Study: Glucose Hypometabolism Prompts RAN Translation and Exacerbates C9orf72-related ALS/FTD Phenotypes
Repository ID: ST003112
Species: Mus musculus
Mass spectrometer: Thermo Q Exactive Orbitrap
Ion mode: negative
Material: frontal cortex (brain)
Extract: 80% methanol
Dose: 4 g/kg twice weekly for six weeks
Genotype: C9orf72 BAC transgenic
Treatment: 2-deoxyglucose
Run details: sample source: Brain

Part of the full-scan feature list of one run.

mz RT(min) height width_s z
425.146 10.96 4.1e4 5 -
99.045 10.96 3.1e4 23 -
171.020 10.96 3.1e4 18 -
284.267 10.96 2.9e4 13 -
161.035 10.96 2.8e4 36 -
271.960 10.98 2.3e5 11 -
78.919 10.98 1.7e5 13 -
230.114 10.98 1.2e5 11 -
254.882 10.98 8.5e4 10 -
178.815 10.98 6.9e4 10 -
245.077 10.98 6.1e4 12 -
180.813 10.98 4.3e4 5 -
387.077 10.98 4.2e4 7 -
294.028 10.98 3.9e4 11 -
264.054 10.98 3.7e4 7 -
402.060 10.98 3.3e4 17 -
288.956 10.98 3.3e4 7 -
324.083 10.98 2.7e4 7 -
153.056 10.98 2.6e4 13 -
269.962 11.00 2.0e5 12 1
230.067 11.00 1.9e5 12 -
80.917 11.00 1.7e5 11 -
252.884 11.00 7.8e4 12 -
142.917 11.00 7.6e4 10 -
119.039 11.00 4.4e4 32 -
176.817 11.00 4.2e4 10 -
321.046 11.00 3.8e4 12 -
182.046 11.00 3.2e4 21 -
112.023 11.00 3.1e4 10 -
181.062 11.00 2.7e4 17 -
334.126 11.02 1.2e5 12 -
154.027 11.02 1.2e5 13 -
836.205 11.02 6.8e4 8 -
140.919 11.02 6.8e4 7 -
217.083 11.02 4.2e4 8 -
364.036 11.02 3.9e4 7 -
172.098 11.02 2.4e4 7 -
489.142 11.04 2.4e5 12 1
170.833 11.04 1.1e5 8 -
675.121 11.04 9.0e4 14 1
72.574 11.04 6.8e4 10 -
168.836 11.04 6.7e4 10 -
960.222 11.04 5.8e4 10 1
166.054 11.04 3.8e4 15 -
72.573 11.04 3.2e4 11 -
167.046 11.04 3.0e4 19 -
200.020 11.04 3.0e4 11 -
498.104 11.06 2.9e5 10 1
431.091 11.06 1.6e5 14 -
516.114 11.06 9.3e4 8 -
171.139 11.06 8.0e4 54 -
127.897 11.06 6.7e4 23 -
173.045 11.06 5.1e4 13 -
150.002 11.06 4.1e4 48 -
982.204 11.06 3.6e4 7 -
158.126 11.06 3.5e4 13 -
256.991 11.06 3.1e4 14 -
157.014 11.06 3.0e4 10 -
272.089 11.08 3.3e5 13 1
114.936 11.08 2.7e5 41 -
122.025 11.08 2.3e5 25 -
496.088 11.08 2.1e5 10 -
76.521 11.08 2.0e5 12 -
74.025 11.08 1.3e5 54 -
369.986 11.08 4.6e4 8 -
126.056 11.08 4.0e4 10 -
138.056 11.08 3.9e4 21 -
173.957 11.08 3.2e4 7 -
168.066 11.08 3.1e4 10 -
234.158 11.08 3.1e4 15 -
212.075 11.08 3.0e4 11 -
92.975 11.08 2.8e4 14 -
254.067 11.08 2.7e4 7 -
635.142 11.10 2.8e5 13 -
116.934 11.10 1.3e5 26 -
796.226 11.10 1.1e5 10 -
125.899 11.10 1.0e5 12 -
159.066 11.10 7.9e4 58 -
232.979 11.10 6.3e4 18 -
89.046 11.10 4.5e4 7 -
239.140 11.10 3.8e4 6 -
325.077 11.10 3.5e4 8 -
192.066 11.10 3.4e4 10 -
185.118 11.10 3.1e4 10 -
218.006 11.10 3.0e4 13 -
240.969 11.10 2.9e4 10 -
99.006 11.12 2.0e5 18 -
288.066 11.12 1.4e5 12 -
306.105 11.12 1.0e5 10 -
367.989 11.12 8.3e4 10 -
920.243 11.12 8.1e4 8 -
333.049 11.12 6.4e4 12 -
344.032 11.12 6.0e4 8 -
942.225 11.12 4.9e4 7 -
256.236 11.12 3.9e4 21 -
215.056 11.12 2.9e4 7 -
211.001 11.14 2.0e5 11 -
125.900 11.14 1.6e5 24 -
221.025 11.14 1.0e5 27 -
174.992 11.14 9.8e4 20 -
185.082 11.14 5.6e4 11 -
254.078 11.14 5.0e4 10 -
175.061 11.14 4.3e4 7 -
132.982 11.14 4.2e4 7 -
218.030 11.14 4.2e4 13 -
120.012 11.14 4.1e4 21 -
391.021 11.14 3.9e4 7 -
281.015 11.14 3.7e4 13 -
305.345 11.14 3.4e4 10 -
185.057 11.14 2.8e4 12 -
141.092 11.14 2.8e4 11 -
306.814 11.14 2.3e4 8 -
636.145 11.16 8.4e4 11 -
329.061 11.16 7.1e4 12 -
324.093 11.16 6.6e4 10 -
151.051 11.16 6.0e4 48 -
382.062 11.16 4.9e4 7 -
347.025 11.16 4.7e4 10 -
109.029 11.16 3.3e4 23 -
481.100 11.18 1.8e5 9 -
280.103 11.18 1.1e5 8 -
296.942 11.18 7.7e4 12 -
179.014 11.18 7.5e4 49 -
306.221 11.18 6.8e4 7 -
452.134 11.18 5.0e4 9 -
356.059 11.18 5.0e4 8 -
173.082 11.18 4.6e4 17 -
164.035 11.18 4.5e4 6 -
86.025 11.18 4.3e4 12 -
355.979 11.18 4.1e4 6 -
199.170 11.18 3.7e4 5 -
356.976 11.20 1.7e5 11 -
374.053 11.20 1.0e5 11 -
236.005 11.20 9.6e4 9 -
299.038 11.20 9.2e4 13 -
493.108 11.20 8.8e4 7 1
190.007 11.20 7.1e4 8 -
147.020 11.20 6.3e4 56 -
234.033 11.20 5.4e4 15 -
522.087 11.22 2.7e5 16 -
379.069 11.22 2.5e5 6 -
475.111 11.22 1.2e5 8 -
371.082 11.22 1.1e5 8 -
188.056 11.22 8.4e4 11 -
390.048 11.22 7.6e4 4 -
436.023 11.24 2.0e5 15 -
349.041 11.24 1.6e5 7 -
329.112 11.24 1.4e5 11 -
357.027 11.24 1.0e5 9 -
490.094 11.24 8.2e4 9 -
122.033 11.24 7.9e4 26 -
337.089 11.24 7.6e4 11 -
330.064 11.26 2.7e5 11 -
244.013 11.26 1.4e5 9 -
152.035 11.26 1.0e5 16 -
278.002 11.26 9.4e4 18 -
357.133 11.26 8.9e4 13 -
360.034 11.26 5.2e4 12 -
87.766 11.26 4.0e4 12 -
269.088 11.26 3.5e4 11 -
145.804 11.28 2.5e5 8 -
320.062 11.28 2.4e5 12 -
174.708 11.28 2.3e5 9 -
175.275 11.28 1.4e5 14 -
330.979 11.28 1.4e5 18 -
331.046 11.28 1.1e5 11 -
331.055 11.28 9.9e4 8 -
343.091 11.28 7.2e4 9 -
128.073 11.28 3.9e4 14 -
89.763 11.28 3.2e4 11 -
278.998 11.30 3.5e5 19 -
113.024 11.30 3.3e5 22 -
71.014 11.30 2.5e5 9 -
293.099 11.30 2.4e5 8 -
146.289 11.30 2.1e5 9 -
351.079 11.30 1.7e5 14 -
149.053 11.30 1.1e5 9 -
157.050 11.30 9.2e4 121 -
350.883 11.30 4.0e4 12 -
337.062 11.30 3.5e4 13 -
374.041 11.32 3.1e5 19 -
234.991 11.32 3.0e5 19 -
201.021 11.32 1.7e5 16 -
366.040 11.32 1.4e5 24 -
127.003 11.32 1.3e5 33 -
193.035 11.32 1.1e5 14 -
169.087 11.32 1.0e5 12 -
129.032 11.32 1.0e5 8 -
86.000 11.32 5.3e4 13 -
146.057 11.34 2.3e5 14 -
321.087 11.34 1.4e5 20 -
234.033 11.34 1.1e5 11 -
419.008 11.34 7.8e4 13 -
504.090 11.36 2.3e5 13 -
125.900 11.36 1.6e5 12 -
438.022 11.36 1.2e5 6 -
139.003 11.36 1.0e5 15 -
300.039 11.36 8.4e4 14 -
354.064 11.36 8.1e4 14 -
131.071 11.36 7.4e4 12 -
